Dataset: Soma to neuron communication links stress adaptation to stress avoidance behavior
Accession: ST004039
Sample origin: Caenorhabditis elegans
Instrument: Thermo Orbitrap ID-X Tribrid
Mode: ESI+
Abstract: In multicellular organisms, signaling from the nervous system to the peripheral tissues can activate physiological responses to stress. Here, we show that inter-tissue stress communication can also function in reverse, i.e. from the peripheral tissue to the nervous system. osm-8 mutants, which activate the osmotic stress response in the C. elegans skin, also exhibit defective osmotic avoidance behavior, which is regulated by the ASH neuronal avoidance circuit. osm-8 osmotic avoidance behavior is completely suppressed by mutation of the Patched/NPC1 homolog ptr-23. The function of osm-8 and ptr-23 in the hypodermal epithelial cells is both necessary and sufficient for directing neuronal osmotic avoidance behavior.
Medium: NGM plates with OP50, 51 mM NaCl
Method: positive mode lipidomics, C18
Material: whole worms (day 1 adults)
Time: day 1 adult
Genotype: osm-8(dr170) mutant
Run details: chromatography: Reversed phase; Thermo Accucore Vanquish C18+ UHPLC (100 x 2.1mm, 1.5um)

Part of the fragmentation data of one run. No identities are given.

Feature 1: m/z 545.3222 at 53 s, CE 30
59.9103:4 131.1177:100 144.0353:4 300.0599:5

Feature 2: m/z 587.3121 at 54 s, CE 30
173.1072:100

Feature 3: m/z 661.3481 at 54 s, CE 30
86.8785:11 152.8247:10 184.0736:36 247.1438:100 295.7352:10 409.9919:12 518.6650:10

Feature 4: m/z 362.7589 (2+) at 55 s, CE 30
102.0910:53 123.1172:26 140.1427:13 155.0708:17 202.1074:15 220.1158:12 312.7155:30 362.7585:100 541.3490:27 585.3798:13

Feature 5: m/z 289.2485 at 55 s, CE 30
62.0715:24 87.0801:25 121.1010:25 169.0858:39 195.1866:42 213.1961:49 216.2083:23 253.2268:31 271.2377:43 289.2500:100

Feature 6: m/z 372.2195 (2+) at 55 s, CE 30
88.1121:95 102.0911:35 123.1167:100 135.4858:32 135.7443:33 215.1147:48 216.1236:62 265.1581:60 319.2261:32 334.4677:33

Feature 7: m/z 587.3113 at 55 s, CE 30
173.1071:100 174.1105:34

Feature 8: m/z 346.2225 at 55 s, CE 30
60.0808:100 88.1117:73 95.0488:54 113.0963:82

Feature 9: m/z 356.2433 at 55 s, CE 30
72.8859:29 88.1121:100 120.1245:31 161.0381:33 221.8643:31

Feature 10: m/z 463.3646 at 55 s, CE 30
88.1119:100 119.0859:18 120.0892:13 121.0923:5

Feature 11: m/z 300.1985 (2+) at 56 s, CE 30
102.0911:80 123.1165:55 159.0653:15 193.1382:100 193.6400:26 202.1068:20 216.1227:68 300.1984:54 302.1958:48 416.2277:29

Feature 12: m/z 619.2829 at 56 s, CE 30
164.0405:9 205.0792:100

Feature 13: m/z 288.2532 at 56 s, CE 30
88.0755:24 100.1117:21 106.0862:41 109.1012:13 118.1223:100 151.1483:15 153.1270:66 171.1367:14 193.1588:17 288.2547:61

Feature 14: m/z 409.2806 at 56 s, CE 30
109.1008:18 150.8547:16 159.1133:19 196.0717:36 252.1348:33 269.1609:16 309.1921:53 371.3104:15 409.2788:100

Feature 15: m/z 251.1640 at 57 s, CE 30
57.9188:57 89.0601:63 109.1012:55 123.0806:58 127.1120:94 137.1324:51 251.1622:100

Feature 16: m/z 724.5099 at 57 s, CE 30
140.1436:18 184.0730:100 243.9727:10 341.2425:18 640.2115:11 724.5110:40

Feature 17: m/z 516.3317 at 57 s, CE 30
102.0913:3 102.1275:100 416.3087:3

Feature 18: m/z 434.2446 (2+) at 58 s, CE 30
102.0911:36 119.0853:100 120.0886:68 121.0921:17 123.1167:22 135.0804:37 136.0837:25 202.1069:33 284.1862:16 334.7275:39

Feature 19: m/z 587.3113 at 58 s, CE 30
173.1071:100 174.1107:63 175.1143:16 180.8515:6 281.0277:5 436.9454:6 518.3818:6

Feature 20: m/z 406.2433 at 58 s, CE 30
88.1122:34 102.0916:100 123.1175:43 146.1169:39 184.1703:40 190.7921:30 284.1851:40 356.7436:70

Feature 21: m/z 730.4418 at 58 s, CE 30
184.0730:66 184.1693:100 316.2387:67 437.1936:14

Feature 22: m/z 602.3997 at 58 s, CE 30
102.0911:24 123.1166:15 184.1695:22 185.1732:18 216.1227:20 217.1261:14 218.1270:12 299.2043:16 300.2047:11 602.3984:100

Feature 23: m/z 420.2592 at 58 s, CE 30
76.8865:30 184.0733:39 314.3493:31 323.9640:30 376.2598:100

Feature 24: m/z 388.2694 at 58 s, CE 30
50.6026:27 80.0682:31 88.1120:100

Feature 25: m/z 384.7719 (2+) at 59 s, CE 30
102.0911:45 123.1166:15 193.1380:8 202.1073:9 234.1774:15 284.6831:9 334.7275:49 335.2286:20 384.7717:100 585.3748:23

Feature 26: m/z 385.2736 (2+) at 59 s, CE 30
102.0911:39 123.1165:14 225.1113:10 234.6791:11 285.1851:13 334.7285:11 335.2294:42 335.7291:12 385.2740:100 586.3776:15

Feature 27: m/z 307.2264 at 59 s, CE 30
60.0276:63 109.1011:61 139.1116:82 177.1277:66 307.2288:100

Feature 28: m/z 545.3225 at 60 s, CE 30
59.0604:3 104.0733:4 131.1178:100 178.2007:4

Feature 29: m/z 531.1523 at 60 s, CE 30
116.1065:33 118.1220:47 119.0852:55 209.0107:100 249.0425:35 263.0078:86 277.0362:30 337.0588:36 469.1176:45 471.1319:86

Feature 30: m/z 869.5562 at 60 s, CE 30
102.0914:21 184.0735:33 184.1695:14 202.1066:15 284.1865:22 385.2660:12 402.2135:8 455.1712:17 867.0425:8 869.5544:100

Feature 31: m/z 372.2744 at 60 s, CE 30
88.1119:100 102.1276:39 112.0910:35 150.8359:37 172.1342:44 195.2440:30 232.1443:66 237.1535:36 272.1769:63

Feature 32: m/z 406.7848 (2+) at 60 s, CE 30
88.1126:18 97.0647:19 102.0913:48 190.1954:16 334.7271:24 356.7423:29 376.2635:20 406.7844:100 545.8964:17 629.4036:32

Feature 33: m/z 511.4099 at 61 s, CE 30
97.0759:34 133.0873:21 184.1695:100 210.2209:72 511.4091:94

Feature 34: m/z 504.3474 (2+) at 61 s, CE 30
113.0597:9 123.1170:16 140.1435:19 202.1077:12 334.7274:39 341.2436:15 485.2869:10 504.3494:100 585.3754:12 824.5220:22

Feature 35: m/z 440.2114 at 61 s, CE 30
78.9109:4 85.1123:3 88.1123:8 109.1014:4 176.0930:6 269.1187:3 440.2121:100

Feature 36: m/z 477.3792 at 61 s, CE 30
102.1274:100 119.0854:3

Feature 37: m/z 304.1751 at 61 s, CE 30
84.0808:84 98.0000:59 111.0813:100 143.1060:67 169.1247:64 183.1379:59 278.8474:63 289.7761:60

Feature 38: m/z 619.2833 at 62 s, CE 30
91.0917:4 100.8712:4 164.0408:11 184.0733:9 205.0791:100

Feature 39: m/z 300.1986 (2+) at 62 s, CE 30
123.1165:54 143.0936:71 159.0658:32 193.1380:79 202.1073:35 216.1224:56 250.1540:100 250.6561:29 300.1999:51 459.2677:41

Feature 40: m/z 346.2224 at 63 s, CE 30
68.4073:28 88.3908:28 97.0649:47 113.0959:100

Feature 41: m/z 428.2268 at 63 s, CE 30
59.0461:46 88.1125:68 101.0824:37 346.1485:100 428.2294:94

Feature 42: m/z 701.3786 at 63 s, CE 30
157.1248:4 184.0735:31 264.8517:5 287.1755:100 288.1779:8 381.1201:5 390.3376:5 437.1936:7

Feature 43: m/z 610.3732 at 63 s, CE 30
68.4318:14 99.4753:13 137.6894:14 159.6024:16 164.6250:14 184.0726:15 196.1693:100 413.6042:17

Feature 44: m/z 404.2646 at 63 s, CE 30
63.0111:76 88.0750:80 88.1117:100 97.0645:98 102.1271:76 102.9935:65 115.0755:70 163.1361:67 360.0925:94

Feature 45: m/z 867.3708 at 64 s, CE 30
175.9642:4 184.0731:18 239.1106:3 437.1952:11 453.1677:100 454.1704:6

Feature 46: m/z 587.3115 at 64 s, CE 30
70.5916:10 102.5523:9 106.2628:9 166.2028:9 173.1071:100 228.4534:8 587.3037:12

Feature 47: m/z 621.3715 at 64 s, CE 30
84.0805:8 184.0735:11 184.1695:100 298.2023:13 467.3510:18 621.3755:25

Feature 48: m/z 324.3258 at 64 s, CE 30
102.0789:4 324.3262:100

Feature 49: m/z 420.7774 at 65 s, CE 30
216.1230:3 313.2148:5 376.2594:100

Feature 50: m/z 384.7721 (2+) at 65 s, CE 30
88.1124:17 102.0912:40 123.1167:16 202.1078:14 234.1787:19 284.6842:23 334.7274:64 335.2297:21 384.7711:100 585.3757:16

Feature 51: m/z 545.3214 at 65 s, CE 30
131.1177:100

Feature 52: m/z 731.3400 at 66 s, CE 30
184.0727:30 185.0771:4 362.9451:4 437.1929:100 438.1965:7 459.0315:4 464.8334:4 580.9778:4

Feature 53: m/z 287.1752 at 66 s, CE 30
83.0492:49 88.0757:47 98.0518:33 106.0859:100

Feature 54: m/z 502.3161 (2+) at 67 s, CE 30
113.0599:10 123.1169:13 140.1436:13 334.7271:23 341.2429:12 353.7540:22 375.7682:12 504.3485:100 504.8497:51 585.3770:14

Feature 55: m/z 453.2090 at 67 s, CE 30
95.0450:12 152.0524:11 283.1150:52 298.2006:18 299.2069:16 324.8949:11 358.1272:11 381.1890:21 453.2147:100

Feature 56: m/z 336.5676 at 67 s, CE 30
50.0731:63 92.9094:68 97.0644:92 115.0751:94 123.0807:90 123.1170:100 171.1252:74

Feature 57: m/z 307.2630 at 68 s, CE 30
95.0854:57 109.1013:44 219.1375:100 238.1711:45 267.9142:45 289.2192:61 291.2505:49

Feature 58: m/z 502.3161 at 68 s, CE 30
88.1120:100

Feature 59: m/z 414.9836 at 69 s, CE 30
119.0855:100

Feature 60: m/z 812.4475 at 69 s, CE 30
116.9959:9 184.0730:22 251.2145:8 268.9397:8 398.2411:100 399.2474:66 437.1938:19 475.3806:8

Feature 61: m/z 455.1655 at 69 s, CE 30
66.9312:28 134.8828:32 143.1003:30 308.7986:34 437.0749:33 455.1653:100

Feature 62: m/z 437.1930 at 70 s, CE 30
303.1207:1 437.1931:100

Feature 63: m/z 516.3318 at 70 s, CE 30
102.1275:100

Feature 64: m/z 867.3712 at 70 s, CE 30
184.0741:9 437.1936:23 453.1675:100 454.1746:7

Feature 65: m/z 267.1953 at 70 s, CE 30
109.1010:77 123.0807:80 135.1176:70 151.1133:63 153.0911:59 157.8819:54 211.2559:53 249.1849:92 250.2154:100 267.1968:77

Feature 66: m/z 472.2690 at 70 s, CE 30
58.0650:31 59.0603:100 119.0855:9

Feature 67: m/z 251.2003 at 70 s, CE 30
81.0697:78 82.0730:64 111.0443:54 123.0801:50 153.1263:59 201.9107:45 230.9519:52 251.2009:100

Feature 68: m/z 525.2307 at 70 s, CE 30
58.9944:15 59.0602:16 72.0308:16 111.0911:23 177.9195:16 311.2599:16 331.3167:14 341.0603:17 479.2255:17 525.2312:100

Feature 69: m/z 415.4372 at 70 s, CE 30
119.0855:100 120.0887:6

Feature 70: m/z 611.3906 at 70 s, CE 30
126.0331:32 284.1872:36 381.1830:33 611.3900:100

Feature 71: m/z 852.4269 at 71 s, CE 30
437.1931:100 438.1965:88 439.2002:4

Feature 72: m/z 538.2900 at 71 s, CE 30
124.0767:24 124.0866:100 184.0731:19 358.4355:15 386.1577:16

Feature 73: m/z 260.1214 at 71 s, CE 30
123.0352:10 203.0645:19 204.0671:100 205.0770:13

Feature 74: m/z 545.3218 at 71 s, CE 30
119.0856:3 131.1177:100

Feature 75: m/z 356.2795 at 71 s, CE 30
60.0808:12 85.0283:76 88.1119:12 123.1165:7 157.0497:14 177.1646:13 195.1742:9 216.1238:12 339.3060:7 356.2815:100

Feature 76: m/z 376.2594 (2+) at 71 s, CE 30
106.2222:2 123.0810:2 148.4836:2 149.0599:4 306.4407:3 309.3434:3 358.2513:3 376.2595:100 459.1000:2

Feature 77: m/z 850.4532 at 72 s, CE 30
437.1931:100

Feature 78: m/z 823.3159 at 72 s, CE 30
113.0600:32 184.0739:27 417.3597:8 437.1927:100 438.1962:9 751.2939:28 823.3134:80

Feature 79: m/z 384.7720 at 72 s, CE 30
88.1121:50 97.0646:48 102.0912:100 109.0634:49 119.0850:50 123.1165:56 298.1737:38 300.3113:40

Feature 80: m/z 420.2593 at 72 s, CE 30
77.9389:23 81.9433:24 123.1164:78 202.1075:47 216.1230:55 312.7159:100 358.8133:24 363.6570:25

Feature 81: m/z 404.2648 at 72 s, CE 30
60.8167:58 118.2051:61 143.7467:68 288.5971:55 296.2873:60 331.1313:100 364.4652:60 387.1911:56

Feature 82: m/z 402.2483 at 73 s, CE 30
88.1121:100 99.0435:78 195.8837:58 219.0888:65 282.7046:69 294.9893:68 297.2478:70

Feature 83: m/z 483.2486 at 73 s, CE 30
69.0447:71 81.0698:15 225.1115:100 395.2092:24

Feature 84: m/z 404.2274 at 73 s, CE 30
97.0645:35 115.0744:38 331.1313:100 375.3659:45

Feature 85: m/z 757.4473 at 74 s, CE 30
123.1168:33 166.1593:12 184.0741:18 216.1225:58 260.1489:75 298.2016:54 329.2064:11 437.1936:19 543.3301:46 757.4476:100

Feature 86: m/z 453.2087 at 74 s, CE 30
130.9442:45 163.0360:44 283.1153:100 381.1884:63 439.9869:47

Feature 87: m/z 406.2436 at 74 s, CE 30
95.0852:36 97.0641:39 173.8691:36 306.1709:100

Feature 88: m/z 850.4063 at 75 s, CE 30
119.0854:5 437.1935:100

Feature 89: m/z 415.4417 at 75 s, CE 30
119.0854:100 120.0886:5 135.0805:3

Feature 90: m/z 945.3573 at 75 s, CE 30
157.8415:25 184.0737:100 259.2895:23 611.6120:27

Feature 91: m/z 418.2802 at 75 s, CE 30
119.0853:100 120.0886:94 121.0919:27 122.0953:4

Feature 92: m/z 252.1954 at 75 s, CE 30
55.9494:100 57.2990:83 59.1952:83 62.2557:79 77.1624:93 118.3521:89 247.1687:89 252.1981:88

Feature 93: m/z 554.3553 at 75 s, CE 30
73.0147:32 88.1121:79 140.0684:100 184.0739:45 284.1866:26 437.1933:41

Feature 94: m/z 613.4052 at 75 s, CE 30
80.2770:22 127.3751:21 142.7110:24 184.0751:22 216.1242:34 237.5066:22 613.4078:100

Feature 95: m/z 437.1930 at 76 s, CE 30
303.1197:1 437.1930:100

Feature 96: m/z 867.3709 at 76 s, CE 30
184.0731:15 228.1964:3 248.8983:3 437.1921:20 453.1668:100 454.1751:6 470.0958:4 690.2243:3

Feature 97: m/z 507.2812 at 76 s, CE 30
123.1167:28 133.1372:13 206.2420:11 207.1910:11 236.1032:91 293.1604:100 298.2021:22 317.3797:11

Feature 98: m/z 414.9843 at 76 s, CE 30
119.0854:100

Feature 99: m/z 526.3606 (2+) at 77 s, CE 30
123.1168:15 202.1064:10 284.1873:10 334.7270:10 375.7670:20 376.2693:8 385.2700:8 526.3609:100 868.5502:44 869.5546:18

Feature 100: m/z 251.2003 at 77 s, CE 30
123.0800:100 125.1156:55 135.9977:56 153.1277:79 251.2022:82
